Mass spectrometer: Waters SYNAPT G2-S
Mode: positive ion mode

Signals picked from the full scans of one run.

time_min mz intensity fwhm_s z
2.60 274.164 1.6e3 11 -
2.60 837.269 7.4e2 45 -
2.67 551.650 7.0e2 22 -
2.67 947.329 6.0e2 22 -
2.70 906.297 1.0e4 49 1
2.70 1129.379 1.2e3 8 -
2.70 1132.370 7.8e2 13 -
2.79 751.260 1.8e3 51 -
2.79 911.288 9.2e2 28 -
2.82 980.321 1.4e4 37 1
2.82 763.246 7.7e2 11 -
2.85 357.073 6.7e2 11 -
2.92 551.643 6.4e2 17 -
2.95 144.096 3.9e3 20 1
2.95 218.157 3.1e3 15 -
3.00 218.135 5.2e5 17 1
3.00 85.021 5.0e4 17 1
3.00 159.059 4.5e4 17 1
3.00 60.073 2.8e3 17 -
3.04 242.279 6.3e2 11 -
3.07 1060.351 9.6e2 11 -
3.13 415.043 1.1e3 64 -
3.19 1054.345 1.4e4 43 1
3.22 550.642 1.8e3 39 1
3.22 342.021 5.7e2 22 -
3.26 503.118 8.7e2 28 -
3.29 355.073 4.1e3 88 -
3.32 1128.370 1.1e4 41 1
3.41 357.070 7.2e2 45 -
3.44 341.020 1.2e3 101 -
3.44 282.051 8.4e2 81 -
3.51 710.229 9.3e2 49 -
3.54 537.179 9.6e2 103 -
3.54 237.076 6.5e2 34 -
3.63 516.254 5.9e2 62 -
3.66 281.050 2.2e3 109 -
3.66 429.095 1.7e3 99 1
3.66 242.281 1.6e3 198 -
3.69 759.250 7.6e3 265 -
3.69 515.246 5.7e2 52 -
3.73 371.069 8.7e2 73 1
3.76 214.249 2.9e3 202 -
3.76 269.098 1.3e3 138 -
3.79 687.224 2.5e3 142 -
3.79 356.073 1.3e3 93 -
3.79 538.178 7.6e2 101 -
3.85 760.248 6.2e3 259 -
3.85 221.080 6.7e2 68 -
3.85 124.080 5.6e2 35 -
3.88 762.246 1.7e3 144 -
3.91 758.249 1.1e4 274 -
3.94 693.203 7.7e2 37 -
3.94 985.320 7.5e2 13 -
3.98 685.226 6.4e3 206 -
3.98 610.202 4.6e3 172 -
3.98 536.179 1.9e3 136 -
4.10 688.223 1.2e3 82 -
4.10 710.232 1.1e3 75 -
4.10 570.612 6.5e2 93 -
4.13 684.226 9.6e3 202 -
4.16 761.248 3.1e3 246 -
4.20 612.201 2.0e3 116 1
4.28 611.203 2.8e3 166 -
4.35 686.225 5.2e3 209 -
4.35 487.517 2.3e3 172 -
4.38 361.369 1.4e4 232 -
4.38 241.269 2.3e3 193 -
4.41 332.408 2.2e3 99 -
4.41 818.389 7.6e2 15 -
4.53 212.233 1.4e3 175 -
4.53 332.360 1.2e3 104 -
4.53 551.647 7.2e2 39 -
4.60 305.303 6.3e3 210 -
4.65 332.333 2.8e5 273 1
4.65 514.547 9.3e3 201 1
4.65 284.330 2.8e3 110 -
4.65 983.320 1.9e3 86 -
4.65 909.310 7.3e2 15 -
4.65 874.302 7.0e2 9 1
4.65 873.304 6.3e2 9 -
4.65 949.327 6.0e2 24 1
4.65 693.208 5.9e2 24 -
4.69 458.481 7.9e3 238 1
4.69 240.229 9.3e2 47 -
4.79 984.330 7.2e2 13 -
4.79 837.263 6.2e2 41 -
4.79 357.068 5.6e2 24 -
4.82 326.379 1.5e3 117 -
4.87 360.366 5.0e4 271 -
4.87 388.398 6.9e2 50 -
4.87 460.487 6.4e2 46 -
4.91 182.185 8.3e3 214 -
4.91 1129.370 1.2e3 19 -
5.00 240.266 1.1e4 199 -
5.00 693.203 7.8e2 13 -
5.00 415.041 6.0e2 61 -
5.04 341.021 7.2e2 29 -
5.09 429.095 7.8e2 65 -
5.12 183.189 1.2e3 118 -
5.16 285.335 7.7e2 27 -
